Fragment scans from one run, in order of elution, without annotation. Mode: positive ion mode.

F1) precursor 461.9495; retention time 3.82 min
80.0541 139
81.0697 45
87.0421 93
89.0602 610
90.0640 65
102.0672 496
111.0731 106
124.0796 320
131.0667 89
133.0842 999
134.0875 45
146.1024 59
155.0959 202
168.1066 96
177.1105 557
178.1234 70
180.1475 45
195.0901 44
199.1265 49
210.1147 59
213.0892 49
213.7838 51
221.1397 217
224.1537 44
235.7923 56
243.1525 47
259.1264 54
265.1584 63
345.7231 73
373.1782 44
391.1931 45
418.1448 47
426.2117 48
452.2357 55
459.2807 51
459.5622 55

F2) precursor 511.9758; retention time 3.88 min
81.0356 128
89.0596 938
124.0803 133
125.0996 130
133.0851 999
135.1039 230
166.0919 350
177.1100 247
188.0875 164
199.1341 108
207.1480 103
210.1145 175
212.1315 97
215.1236 122
221.1406 341
235.7902 100
243.1425 114
250.8120 147
265.1657 228
275.1480 128
285.8181 111
303.1737 142
337.2511 122
341.2426 100
349.1748 108
397.1210 125
409.2115 108
495.2825 147
497.2025 128
503.9686 111
505.9553 130
506.9525 105

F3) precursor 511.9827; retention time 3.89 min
89.0589 999
102.0674 140
109.1080 140
120.0791 121
124.0827 130
133.0849 585
144.0779 181
146.1009 115
155.0998 531
166.0885 337
177.1122 789
188.1066 134
199.1262 350
201.0304 102
210.1133 140
219.1100 175
221.1154 137
221.1467 188
232.1312 350
234.1185 111
269.1128 99
275.1201 108
283.1754 210
287.1736 105
414.3323 108
463.2607 207
481.2647 99
496.2126 102

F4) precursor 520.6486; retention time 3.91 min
80.0537 199
89.0580 999
102.0664 471
111.0738 83
116.0789 72
124.0789 280
133.0837 861
146.0932 87
147.1003 78
147.1117 76
156.1067 68
166.0892 74
168.1085 87
177.1125 780
179.1193 78
186.1254 85
188.1050 221
199.1240 87
205.1018 72
207.0418 66
210.0495 100
221.1377 365
243.1519 123
254.1424 127
255.2229 68
262.1043 83
298.1705 91
298.2360 74
304.1522 70
323.1021 93
336.9832 81
353.2118 110
432.0135 81
459.2802 70
503.3182 85
504.2489 81

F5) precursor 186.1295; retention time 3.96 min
75.0290 125
83.0838 57
97.0334 92
102.0339 45
107.0516 62
117.9790 70
127.0946 262
128.0925 57
132.9690 65
145.1028 192
147.0846 67
163.1133 999
164.1124 70
181.1232 180
186.1287 180

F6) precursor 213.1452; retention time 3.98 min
99.0402 54
108.9134 62
123.1199 76
124.0044 69
149.9424 72
163.1436 59
185.9429 52
188.9313 47
195.1275 163
202.1123 76
204.0899 49
213.1466 999

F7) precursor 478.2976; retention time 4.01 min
89.0584 24
133.0854 49
144.0804 38
188.0964 30
190.1196 31
195.1176 27
201.1174 30
230.1136 31
231.0400 31
232.1273 27
254.0895 26
257.1606 28
280.0908 26
285.1572 33
319.1261 24
353.2382 24
359.1573 24
364.3061 28
376.0614 32
380.3327 646
381.3306 132
382.3426 84
398.3412 298
399.3439 63
400.0229 24
419.9866 25
429.2677 25
443.3802 30
450.2365 37
450.7123 25
460.3247 26
461.3352 26
461.7779 28
463.2066 24
476.2988 32
478.3001 999

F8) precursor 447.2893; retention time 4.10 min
92.0651 85
119.0872 71
120.0888 73
123.0721 95
130.0866 76
140.9902 68
145.0846 68
156.0710 73
156.1000 85
161.0647 68
161.1352 181
187.1526 68
209.0410 68
243.0124 85
247.1435 78
253.1967 90
257.1671 88
265.1694 71
271.2105 110
279.2031 88
297.0915 71
315.1803 88
317.2316 85
343.0718 83
345.1413 93
395.2890 68
399.2938 76
413.3019 88
427.2402 81
428.1098 73
428.3149 440
429.3210 142
430.3259 130
431.3142 178
445.1535 90
447.2938 999

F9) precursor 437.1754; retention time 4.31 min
130.1407 105
133.0941 150
135.1135 75
142.0314 84
142.0770 69
160.0035 84
170.8516 99
173.0381 75
175.1121 191
185.0245 96
229.1625 66
235.1342 479
236.1302 72
239.0471 66
243.1584 135
248.1627 63
249.0535 81
258.9827 69
263.0576 72
317.1400 150
320.1921 60
359.1771 81
360.1728 78
363.0674 87
370.3947 60
376.9257 84
377.1611 431
378.1281 84
388.2152 69
392.1375 84
393.0758 72
420.3078 63
421.2137 72
432.9153 75
435.2954 114
437.1798 999

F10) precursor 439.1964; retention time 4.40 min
119.0742 72
119.0880 66
183.0913 92
189.0041 63
190.1825 95
204.0272 66
207.0872 80
227.1579 72
249.1028 60
269.1514 57
297.1693 115
301.1745 69
319.1516 89
321.1603 83
335.1893 158
340.2299 57
343.1703 132
358.2329 66
373.2350 98
376.1978 66
379.1111 86
379.1764 109
380.1629 63
381.1528 106
385.2242 72
400.0885 75
407.2706 86
419.2480 57
424.3495 100
427.2345 60
432.2555 60
433.1951 215
434.9954 72
437.0938 77
437.1858 149
439.1977 999

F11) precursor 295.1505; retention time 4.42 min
80.0532 88
89.0636 121
94.0738 67
131.0014 76
147.0281 58
187.1475 76
210.0015 64
217.1757 58
235.1294 263
250.9342 51
271.1238 85
275.1813 58
279.2111 76
293.1162 70
295.1530 999

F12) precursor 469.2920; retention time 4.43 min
125.0950 101
132.0834 92
169.1028 83
180.1007 68
191.1062 77
192.0944 83
209.1286 89
217.1203 71
226.1348 71
227.0823 71
228.1356 110
241.1246 68
257.1086 74
283.1677 71
289.1139 89
290.9548 68
313.2258 77
333.1515 86
353.2531 68
385.2365 107
397.0989 83
399.2860 74
423.2034 77
423.3400 80
429.2650 238
431.2793 86
435.2328 83
442.3370 86
450.8184 71
453.2489 92
455.9047 74
466.3449 80
466.3653 86
467.1945 164
467.2645 86
469.2971 999

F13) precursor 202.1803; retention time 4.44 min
90.0538 26
93.0638 18
101.0566 31
113.0579 24
168.0920 40
169.0560 32
170.1221 30
174.0029 15
174.1860 312
175.1944 24
178.1123 24
184.1707 137
184.1988 17
199.0805 14
202.1811 999

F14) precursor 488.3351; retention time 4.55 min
81.0295 208
118.0641 194
121.0982 187
141.0679 208
147.0788 216
155.0983 330
160.1212 201
165.0856 287
167.0040 180
173.0176 237
181.1011 180
183.1162 230
194.1147 237
220.2162 266
229.1201 187
242.2812 223
271.2054 618
272.2114 510
279.1259 208
279.2441 395
351.2287 223
356.1654 216
358.2713 208
365.3200 201
381.2492 208
395.2850 180
403.1610 237
410.2915 180
414.6678 302
425.0760 223
428.3185 999
429.3255 438
430.3226 259
436.2764 194
451.3124 223
469.2884 259

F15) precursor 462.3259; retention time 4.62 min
118.0638 65
128.9864 71
177.1610 94
179.0814 75
181.0886 75
193.1280 120
202.1295 71
215.1827 78
219.1327 81
228.1819 65
231.0833 65
241.2081 101
245.8845 91
247.2036 104
263.1605 104
265.1654 75
297.0263 88
323.1970 78
333.2256 65
350.2186 81
355.2625 71
358.2225 104
372.2813 84
386.1310 71
389.1325 62
394.1306 62
407.3554 65
412.0235 130
416.3080 195
417.5041 107
418.3230 107
429.2477 91
429.3038 62
445.2708 88
460.3006 65
462.3206 999

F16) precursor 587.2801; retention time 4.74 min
172.0293 17
240.1245 22
253.1351 21
255.1128 33
255.1421 15
256.1220 34
273.1180 15
281.1293 42
299.1385 493
300.1447 55
301.1528 32
319.1660 32
347.2157 17
347.8643 16
371.1682 16
392.1914 30
407.2167 29
435.1907 16
439.2172 20
451.3064 16
455.2368 32
485.2249 17
569.2831 17
570.3602 16
585.2479 15
587.2873 999

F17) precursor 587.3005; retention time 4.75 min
133.0882 54
197.1126 55
227.1177 38
228.1284 35
239.1250 56
255.1611 49
256.1202 51
265.2654 30
270.1351 30
271.1443 59
284.1103 33
297.1212 30
299.1385 999
300.1403 123
301.1572 61
302.1231 31
302.1573 30
332.1754 88
334.1835 30
346.1774 60
367.2012 32
392.2036 40
453.2280 42
454.2431 42
465.2368 30
525.2376 32
584.2534 31
585.2636 53

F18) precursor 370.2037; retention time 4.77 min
95.0847 49
105.0684 102
109.1036 65
110.1009 49
132.0104 41
133.1028 46
151.1118 46
162.1029 49
165.1255 48
193.1221 65
197.1164 64
203.0875 44
211.1494 42
214.0886 46
214.9916 42
218.0543 55
219.0098 42
227.9550 42
233.0970 42
237.1699 42
239.0752 41
249.1861 46
254.0714 51
267.9388 44
310.1853 97
314.7630 48
324.1893 79
335.1785 65
338.9939 97
341.1243 46
347.0030 41
348.6622 58
349.0026 92
351.0078 58
355.2719 60
370.2067 999

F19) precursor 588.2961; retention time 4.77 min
240.1253 52
242.1352 33
253.1328 37
281.1254 45
299.1379 999
300.1412 141
301.1519 64
455.2488 45
588.2874 384

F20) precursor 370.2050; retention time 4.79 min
85.1056 83
91.0538 118
109.1034 70
118.0923 50
121.0446 68
122.0242 52
132.0088 104
138.9902 89
157.0862 50
163.1516 65
164.1054 63
169.0988 61
174.1411 89
185.0213 67
225.0673 50
237.0627 50
245.8241 59
264.1740 70
267.1105 52
278.2106 48
281.0079 55
290.9283 70
308.3256 61
309.1773 59
310.2032 54
311.1897 81
312.1599 76
320.0953 61
323.2438 61
324.1951 104
331.9731 65
333.9458 54
339.3913 59
347.0659 68
351.2500 91
370.2057 999

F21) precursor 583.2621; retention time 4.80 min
109.0996 80
132.0710 83
144.0782 85
170.0846 80
177.1020 75
178.9999 75
200.0212 75
201.9927 88
219.1203 77
227.1181 85
239.1236 104
243.1107 120
252.1055 85
255.0857 85
287.1523 107
287.8844 75
289.1294 123
297.1243 532
299.1375 999
325.0905 93
333.1704 80
345.1474 77
363.1518 75
368.1806 112
369.2382 75
370.7278 91
375.2961 88
387.2551 85
437.2480 112
451.2286 118
453.1697 93
453.2199 83
455.2054 88
455.9904 75
510.2215 102
583.2547 563

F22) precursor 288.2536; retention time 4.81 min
88.0740 260
152.1527 120
194.9638 79
242.2480 359
270.2382 62
271.1795 89
284.1532 96
286.3115 55
288.2497 999

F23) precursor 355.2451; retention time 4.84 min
121.0626 80
147.0591 31
147.0783 36
151.1487 27
159.0498 39
167.0506 37
179.0835 36
193.1237 36
201.0499 25
251.1089 25
273.1791 28
276.8796 64
288.9174 37
309.0653 43
324.1357 40
325.6581 46
339.1677 33
353.2133 39
355.2480 999

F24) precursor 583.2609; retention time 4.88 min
111.1140 61
131.0685 63
145.0609 84
202.1329 67
203.0338 59
206.0816 57
212.1234 59
223.1404 59
238.1016 65
254.0760 74
263.0842 65
269.1299 65
272.1594 78
280.2719 59
285.1221 61
297.1231 198
298.1270 175
299.1378 65
313.1595 65
323.1379 65
329.1327 61
333.6842 61
376.1827 80
403.1694 84
450.2081 105
463.1670 63
470.2978 101
480.2220 72
536.0327 80
537.1613 89
541.2407 63
552.1348 91
554.1724 63
566.2719 57
581.2587 78
583.2540 999

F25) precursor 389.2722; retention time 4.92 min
91.0574 140
107.0816 218
109.0660 147
117.0654 99
119.0818 130
122.0639 95
133.1008 174
145.0897 160
149.0932 102
149.1319 147
173.1365 116
200.1506 123
207.1350 150
211.1282 164
217.1599 106
219.1252 119
230.1629 133
246.1871 109
253.1877 95
266.1600 126
314.2224 95
318.1939 99
325.8564 126
333.2222 198
335.2333 177
353.2157 130
353.2475 262
355.2702 102
369.2376 201
370.2444 95
371.2427 106
373.2705 95
387.1788 106
387.2475 136
387.2928 109
389.2687 999

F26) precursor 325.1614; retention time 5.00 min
89.0582 37
93.0661 40
121.0730 31
123.1122 44
131.0766 37
139.1027 41
141.1245 31
149.1301 34
165.0365 25
174.9927 120
175.1334 43
178.0929 37
187.1125 30
201.1428 41
205.1435 47
246.1372 43
259.1164 31
263.1534 52
266.1435 61
285.2767 36
289.2451 31
291.1986 41
305.0826 24
307.2430 36
323.0183 27
323.1783 234
323.2273 56
325.1648 999

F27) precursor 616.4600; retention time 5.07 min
117.0908 228
175.1311 311
224.0751 148
227.9221 211
229.9234 160
243.9364 154
245.9384 677
247.9336 205
254.9285 280
267.9371 220
269.9384 288
272.9375 174
287.9459 345
288.9326 154
289.9432 517
290.9305 240
291.9317 140
309.9468 271
311.9474 360
321.1525 168
329.9632 174
331.9507 331
349.9697 148
370.9683 134
373.9640 140
393.9698 420
411.9785 137
413.9806 440
455.9898 371
475.9907 231
477.9890 334
540.0141 320
558.0081 214
599.4362 220
613.2718 208
616.4667 999

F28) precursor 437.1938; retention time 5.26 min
98.9860 81
117.0698 55
136.0878 52
143.1103 65
144.0863 57
175.1484 57
199.1166 47
201.1256 60
203.1860 52
261.0139 88
288.0713 50
293.1373 41
303.1328 49
307.0636 52
321.0546 42
331.3489 54
337.1150 41
365.0714 75
369.1396 42
379.1511 42
395.0721 52
399.1869 45
400.3238 47
405.1607 49
412.1184 45
414.1561 71
417.2309 45
418.2921 52
428.0704 78
430.1219 58
430.1469 71
431.1395 47
432.1271 44
432.1666 63
434.1734 44
437.1949 999

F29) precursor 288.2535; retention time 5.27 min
88.0766 155
95.0851 95
106.0841 999
107.0844 64
206.1366 53
226.2206 64
227.2018 387
228.1971 53
230.2035 46
233.1740 66
234.2182 53
236.9958 35
258.1011 57
266.0654 49
270.2365 88
271.1612 38
271.2098 119
272.2065 69
286.2555 106
286.2933 44
288.2545 670

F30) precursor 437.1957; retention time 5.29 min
98.9875 70
109.1038 61
132.0883 68
136.0873 51
137.0303 56
145.0459 65
158.8380 102
161.1328 75
177.0932 68
199.1507 51
209.1220 75
221.1195 58
240.9542 61
244.0260 88
271.1152 63
275.0632 65
322.0500 65
341.0566 51
351.1266 56
356.1074 54
373.1388 65
402.3198 54
403.7003 58
405.1379 61
406.1646 63
407.1190 200
408.8366 77
409.1577 65
412.1201 82
412.2003 54
428.1887 72
429.7297 65
435.1115 65
435.2337 65
435.2684 54
437.1921 999

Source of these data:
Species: Homo sapiens
Instrument: maXis impact HD
Extract: 90% ethanol-water
Method: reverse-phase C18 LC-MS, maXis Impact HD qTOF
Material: stool (fecal swab)
Dataset: American Gut Phase 1 - Metabolomics
Repository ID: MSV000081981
